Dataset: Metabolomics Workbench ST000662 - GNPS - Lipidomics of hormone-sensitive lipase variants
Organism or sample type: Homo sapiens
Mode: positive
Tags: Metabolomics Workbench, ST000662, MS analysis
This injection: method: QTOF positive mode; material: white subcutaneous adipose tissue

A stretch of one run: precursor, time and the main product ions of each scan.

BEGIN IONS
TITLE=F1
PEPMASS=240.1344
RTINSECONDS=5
240.1351 100
223.1536 3
223.1196 8
198.1248 6
198.0939 12
195.1229 3
195.0362 13
181.0936 3
180.9794 4
158.0124 12
157.9718 4
156.0754 8
156.0456 4
155.1164 2
140.0001 3
139.0212 3
138.0987 5
127.0868 63
116.9670 12
98.9771 5
85.0414 34
84.0818 3
END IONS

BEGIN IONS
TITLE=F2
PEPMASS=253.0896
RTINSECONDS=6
253.0891 11
195.0361 100
152.9890 3
134.9786 6
116.9684 79
114.9527 4
59.0640 43
END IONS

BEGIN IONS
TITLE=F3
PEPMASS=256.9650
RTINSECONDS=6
256.9650 100
240.1487 7
240.1283 4
215.1398 7
214.9539 3
199.1419 3
198.9568 4
198.1190 4
197.1293 6
173.1282 29
164.0778 4
163.0797 3
154.9329 6
144.9546 3
131.0814 11
128.0871 3
127.0886 4
112.9218 10
106.0380 3
98.9759 30
89.0366 5
59.0644 5
END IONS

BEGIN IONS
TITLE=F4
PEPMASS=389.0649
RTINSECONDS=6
389.0649 6
371.0549 17
195.0362 100
134.9785 5
116.9686 34
END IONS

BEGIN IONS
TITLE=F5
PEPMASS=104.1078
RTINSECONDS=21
104.1086 100
60.0841 42
59.0775 4
58.0683 31
END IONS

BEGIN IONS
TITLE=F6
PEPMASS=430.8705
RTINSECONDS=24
430.8707 10
332.8946 61
234.9171 95
136.9402 100
END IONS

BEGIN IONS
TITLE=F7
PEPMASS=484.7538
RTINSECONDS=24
484.7548 53
440.7431 13
387.1230 17
387.0952 53
386.7757 61
384.7780 18
334.8961 11
326.7381 13
312.8438 44
310.8470 100
308.8508 18
288.8002 87
286.8025 38
236.9175 15
234.9171 21
212.8707 28
176.8743 14
138.9367 24
136.9399 50
116.8907 19
114.8939 83
112.8954 37
END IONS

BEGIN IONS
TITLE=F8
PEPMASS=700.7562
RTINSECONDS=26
700.7549 33
603.3016 3
602.8403 3
602.7798 100
602.7029 11
600.8648 3
542.8652 3
505.1287 3
504.8793 3
504.8038 65
504.7209 4
430.8682 6
406.9344 3
406.8258 23
332.8940 27
308.8491 69
234.9166 22
210.8720 12
176.8738 7
136.9390 8
112.8964 8
END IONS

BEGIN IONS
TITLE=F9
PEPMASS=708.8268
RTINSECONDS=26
708.8298 63
677.2167 3
610.8510 100
610.7613 9
608.9138 4
528.8497 14
512.8719 79
430.8692 11
414.9887 4
414.8950 39
332.8936 68
316.9196 60
234.9167 58
218.9435 14
176.8756 5
136.9407 23
END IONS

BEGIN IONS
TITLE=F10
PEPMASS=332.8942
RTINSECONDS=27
332.8933 14
272.9467 4
234.9169 66
136.9403 100
END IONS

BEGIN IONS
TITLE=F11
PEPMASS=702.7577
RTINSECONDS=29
702.7548 66
685.1711 16
671.2692 33
671.1970 16
671.1612 30
643.1680 24
643.1174 18
643.0244 23
642.8277 18
642.7204 41
640.9907 18
640.8228 18
640.5229 18
550.2156 17
509.1034 35
506.7953 14
480.8978 20
425.1339 100
425.0606 15
408.7997 14
176.8774 90
136.9438 22
END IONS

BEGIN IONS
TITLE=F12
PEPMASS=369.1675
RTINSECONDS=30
369.1708 100
352.2564 5
351.2896 8
333.2763 4
333.2434 5
310.1387 4
309.1949 5
309.1111 4
271.1258 19
270.9455 68
253.0762 5
237.0649 11
226.0983 6
220.1568 9
219.1445 6
175.1163 4
174.8950 5
136.9397 13
112.8965 11
102.0981 4
59.0689 7
59.0619 7
END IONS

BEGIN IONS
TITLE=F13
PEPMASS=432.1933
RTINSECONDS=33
432.1917 13
415.2103 100
414.1800 5
281.1374 14
147.0650 3
135.0801 32
119.0857 76
107.0862 4
END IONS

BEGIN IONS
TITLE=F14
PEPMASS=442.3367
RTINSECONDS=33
442.3354 100
425.3096 97
407.2942 17
407.2568 15
407.2031 4
367.2712 7
350.2257 15
307.1847 10
251.1845 4
233.1706 15
175.1309 21
135.0900 3
123.0809 3
119.0841 10
119.0464 4
117.0900 6
71.0879 4
59.0737 3
59.0634 12
59.0521 14
END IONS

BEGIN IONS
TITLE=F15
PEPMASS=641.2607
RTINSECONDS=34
641.2596 100
639.2571 3
609.2739 2
609.2304 9
591.2179 3
581.2404 3
476.1791 13
430.1764 6
412.1629 6
404.1946 5
401.1342 9
389.0689 3
386.1857 17
355.1270 6
344.1818 2
323.1009 4
313.1151 4
309.1228 11
295.1082 2
277.0959 3
195.0336 2
182.0451 2
END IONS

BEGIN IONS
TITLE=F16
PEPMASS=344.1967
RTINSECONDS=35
344.1963 71
327.2111 33
327.0781 40
327.0096 63
326.0658 7
309.2064 27
291.2089 8
291.1936 33
286.1439 100
273.1815 10
250.9975 31
237.1483 10
233.0374 8
215.0227 10
201.0531 25
195.1364 7
174.9908 28
149.0963 6
135.0443 9
123.0821 7
98.9844 44
59.0634 95
END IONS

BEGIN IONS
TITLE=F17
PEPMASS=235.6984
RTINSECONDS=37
87.1015 74
86.0987 100
59.0724 5
58.0695 23
END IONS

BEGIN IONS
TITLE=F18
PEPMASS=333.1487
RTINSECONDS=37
333.1484 100
316.1277 3
315.1329 1
304.1057 1
298.2430 1
275.0705 2
273.1285 1
248.0593 3
235.1797 5
215.1534 4
213.0655 2
208.1850 1
188.0397 1
184.0289 1
150.0636 18
149.0588 18
106.0364 2
105.0348 3
99.0943 2
98.9762 4
86.0982 9
58.0686 1
END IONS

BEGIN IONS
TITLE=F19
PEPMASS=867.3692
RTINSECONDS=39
867.3627 30
633.1728 25
632.1713 11
453.1671 100
END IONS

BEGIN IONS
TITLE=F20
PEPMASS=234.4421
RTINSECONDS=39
86.0987 100
85.8339 3
58.0692 15
END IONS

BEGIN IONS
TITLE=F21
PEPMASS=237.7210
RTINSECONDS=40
235.1805 10
116.9686 3
88.1045 24
87.1011 84
86.0980 100
59.0713 4
58.0684 9
END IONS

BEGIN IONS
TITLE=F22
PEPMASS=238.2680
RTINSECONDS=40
196.0385 3
117.9707 3
116.9695 3
88.1045 41
87.1009 100
86.0980 78
59.0715 5
58.0688 9
END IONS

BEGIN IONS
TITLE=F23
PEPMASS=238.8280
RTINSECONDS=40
209.1028 19
203.1768 19
197.0891 60
179.1409 6
170.0770 17
163.0739 100
155.0495 49
152.0761 11
119.1072 5
88.1046 63
87.1016 81
86.0978 55
85.0881 4
79.0547 4
58.0742 3
END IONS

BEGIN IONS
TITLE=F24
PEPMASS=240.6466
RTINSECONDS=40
209.0671 3
200.0572 3
200.0213 3
159.0335 11
158.9966 5
156.0991 8
140.0168 8
140.0014 41
98.9758 100
END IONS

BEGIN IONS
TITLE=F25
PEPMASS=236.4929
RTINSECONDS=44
87.1015 85
86.0985 100
59.0718 5
58.0691 14
END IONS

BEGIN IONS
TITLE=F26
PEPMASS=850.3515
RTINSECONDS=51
850.3546 40
616.1744 100
614.1844 4
577.5192 4
END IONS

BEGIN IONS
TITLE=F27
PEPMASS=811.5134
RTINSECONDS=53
811.5180 49
617.1801 100
616.1757 20
558.1660 4
END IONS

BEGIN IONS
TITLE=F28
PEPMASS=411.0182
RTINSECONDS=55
394.2343 5
393.2932 3
393.1924 12
375.2457 3
369.2106 5
353.2155 7
320.2550 13
319.2395 12
217.0166 100
195.0409 10
183.0693 5
149.0206 6
134.0875 4
116.9665 9
END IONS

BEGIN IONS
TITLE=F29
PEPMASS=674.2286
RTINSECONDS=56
674.2268 26
616.1769 100
614.1799 42
557.1623 4
END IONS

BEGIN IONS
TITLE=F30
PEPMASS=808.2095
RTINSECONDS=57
808.2093 100
616.1764 10
614.1814 92
END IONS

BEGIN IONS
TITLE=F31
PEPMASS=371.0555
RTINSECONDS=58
371.0539 85
355.0696 8
353.3079 14
353.0440 5
336.2950 6
335.2923 18
329.0060 22
315.1350 83
310.9942 12
293.0045 6
268.9503 11
268.2626 100
267.0004 7
259.0703 7
232.9815 7
231.0779 9
195.0354 74
175.0153 31
147.0655 4
129.0551 11
116.9679 38
59.0638 98
END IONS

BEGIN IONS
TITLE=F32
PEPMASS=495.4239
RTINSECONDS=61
495.4283 100
477.3187 3
453.1599 3
437.3732 24
437.2958 2
435.1780 4
412.3283 2
402.3367 4
320.2557 11
301.1427 2
261.1137 2
217.0175 5
195.0359 9
185.0753 23
184.0735 70
125.0013 3
116.9675 2
59.0639 18
END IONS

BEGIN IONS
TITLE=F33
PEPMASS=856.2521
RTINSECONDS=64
856.2464 100
812.1610 3
796.2644 3
662.2162 72
631.1777 2
630.1909 3
616.1762 3
END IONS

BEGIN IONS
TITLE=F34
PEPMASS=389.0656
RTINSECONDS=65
389.0633 6
371.0546 18
195.0356 100
134.9780 4
116.9680 33
END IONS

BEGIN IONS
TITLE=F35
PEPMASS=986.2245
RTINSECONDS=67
986.2267 20
792.1953 100
616.1750 4
598.1672 4
END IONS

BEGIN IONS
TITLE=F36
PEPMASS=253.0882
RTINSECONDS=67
253.0893 13
195.0361 100
134.9787 7
116.9687 86
114.9527 3
59.0639 47
END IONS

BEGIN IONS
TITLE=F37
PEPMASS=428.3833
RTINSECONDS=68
428.3820 100
387.2025 5
234.1544 4
195.0376 2
116.9658 3
109.1038 3
59.0641 54
END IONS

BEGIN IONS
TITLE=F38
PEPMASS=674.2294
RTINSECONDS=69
674.2281 20
616.1763 100
614.1808 37
557.1630 4
END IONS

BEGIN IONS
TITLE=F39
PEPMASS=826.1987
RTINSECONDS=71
826.2023 100
632.1716 85
616.1772 13
614.1600 4
END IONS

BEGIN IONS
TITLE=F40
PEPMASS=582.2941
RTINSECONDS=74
582.2934 100
565.3257 1
564.4348 5
564.3535 2
526.2695 8
524.3216 6
523.2229 21
444.3304 2
368.9793 2
343.1895 5
326.3033 4
300.2889 1
286.1101 1
240.2694 1
195.0313 2
184.0727 17
162.9551 5
END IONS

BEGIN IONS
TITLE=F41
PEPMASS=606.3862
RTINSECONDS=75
606.3878 25
548.3348 100
545.2235 4
526.4282 5
184.0729 37
END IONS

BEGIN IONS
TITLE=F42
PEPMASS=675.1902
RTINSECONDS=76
630.1922 3
617.1802 100
616.1766 21
615.1821 38
571.1780 4
557.1614 3
END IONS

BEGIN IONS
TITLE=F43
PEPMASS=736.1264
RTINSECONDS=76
736.1301 30
676.2358 21
676.1121 5
618.1818 100
617.1820 29
616.1785 10
END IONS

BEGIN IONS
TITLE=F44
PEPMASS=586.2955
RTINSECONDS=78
586.2906 100
584.4978 1
571.1785 1
569.4270 3
527.2183 23
527.1540 3
392.3141 1
365.2704 1
184.0735 7
177.1126 1
162.9756 1
162.9552 3
86.0990 1
END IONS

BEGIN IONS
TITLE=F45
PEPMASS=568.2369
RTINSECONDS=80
568.2362 100
550.4501 1
540.2421 16
525.1937 17
522.2273 7
509.2697 3
479.1873 21
462.2131 2
430.3018 2
399.2213 2
363.2830 2
343.1953 30
236.0063 2
195.0353 1
184.0752 1
179.9812 1
161.9648 2
146.9801 2
END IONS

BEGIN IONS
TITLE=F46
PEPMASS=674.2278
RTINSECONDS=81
674.2284 20
616.1771 100
614.1816 40
557.1627 4
END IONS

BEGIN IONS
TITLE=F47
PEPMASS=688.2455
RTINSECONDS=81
688.2452 22
630.1927 100
628.1951 20
END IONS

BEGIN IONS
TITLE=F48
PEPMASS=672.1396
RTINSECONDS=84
672.1388 17
654.1295 41
631.1957 100
630.1927 7
617.1802 11
614.1826 91
610.1391 5
555.1679 3
END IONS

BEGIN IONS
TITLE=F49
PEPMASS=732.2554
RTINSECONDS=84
732.2569 13
715.5215 5
674.1880 3
672.2332 18
672.1599 4
672.1282 5
654.1247 15
636.1628 3
631.1949 5
617.1852 5
616.1793 6
614.1815 100
555.1729 4
END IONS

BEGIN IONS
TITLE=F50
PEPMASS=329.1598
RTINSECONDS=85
287.1983 4
269.1919 25
227.1433 9
213.1272 17
199.1147 9
187.1116 100
185.0790 3
171.0794 20
157.0631 4
145.0643 4
129.0166 5
117.0717 6
98.9880 5
END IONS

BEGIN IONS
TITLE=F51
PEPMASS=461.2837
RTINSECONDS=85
461.2890 100
444.3357 48
426.2923 10
401.1039 5
400.9569 5
378.2089 5
347.3157 16
318.1825 6
316.1890 9
250.9939 6
232.9838 32
217.0209 7
195.0355 17
148.8898 10
146.8750 3
109.1000 4
59.0643 93
57.0751 4
END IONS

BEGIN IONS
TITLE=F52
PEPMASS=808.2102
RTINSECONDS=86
808.2101 100
616.1780 11
614.1819 94
END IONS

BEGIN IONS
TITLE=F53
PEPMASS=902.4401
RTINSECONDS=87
902.4434 14
674.2302 27
616.1774 100
603.5342 3
END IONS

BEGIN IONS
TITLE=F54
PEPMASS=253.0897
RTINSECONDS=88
253.0883 10
195.0359 100
134.9794 6
116.9683 83
114.9534 3
88.9376 3
59.0636 45
END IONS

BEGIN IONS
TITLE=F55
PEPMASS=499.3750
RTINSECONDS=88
499.3734 100
481.3897 5
481.3228 9
481.2853 3
327.3063 2
327.2894 4
187.0832 1
186.0750 8
185.0755 6
184.0737 5
116.9716 1
59.0709 4
59.0641 14
END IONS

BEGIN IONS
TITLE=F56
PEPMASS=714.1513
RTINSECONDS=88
714.1489 73
672.1367 13
654.1267 100
610.1415 12
END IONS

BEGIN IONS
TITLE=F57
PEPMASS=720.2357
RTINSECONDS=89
720.2336 19
678.1514 6
674.2349 15
660.2037 12
660.1425 30
654.1224 3
616.1741 100
576.1147 3
END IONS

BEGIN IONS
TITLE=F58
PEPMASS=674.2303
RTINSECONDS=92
674.2308 19
616.1780 100
614.1826 36
557.1624 4
END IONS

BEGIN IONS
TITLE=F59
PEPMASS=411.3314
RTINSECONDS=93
394.3267 7
394.2493 15
393.3497 5
393.2798 7
351.2237 11
351.0596 8
323.1201 4
310.2049 4
293.1782 10
267.1303 3
217.0997 4
217.0184 100
195.0332 5
150.0277 10
149.0238 18
129.1034 4
84.0820 4
60.0641 6
59.0753 10
59.0642 55
END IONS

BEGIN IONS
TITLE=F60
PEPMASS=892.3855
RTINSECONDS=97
892.3828 100
832.1849 11
656.1680 9
638.1591 83
594.1686 10
521.1390 4
END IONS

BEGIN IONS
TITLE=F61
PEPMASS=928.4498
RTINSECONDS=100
928.4501 17
674.2287 25
616.1762 100
END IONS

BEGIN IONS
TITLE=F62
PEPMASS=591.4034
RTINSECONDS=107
591.4091 100
583.4110 2
582.9183 7
574.4103 6
574.3915 5
533.3813 3
533.3496 73
531.6509 6
531.1908 5
531.1385 3
511.4403 28
510.4308 2
494.4114 17
427.0112 5
397.3519 3
397.2649 6
355.2830 10
283.1763 2
195.0367 6
184.0746 16
59.0643 9
END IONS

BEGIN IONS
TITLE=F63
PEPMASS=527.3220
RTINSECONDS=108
527.3177 43
525.7639 5
510.4180 4
510.4002 4
509.2960 7
342.3079 16
341.3049 7
195.0360 100
134.9784 6
116.9683 11
59.0624 8
END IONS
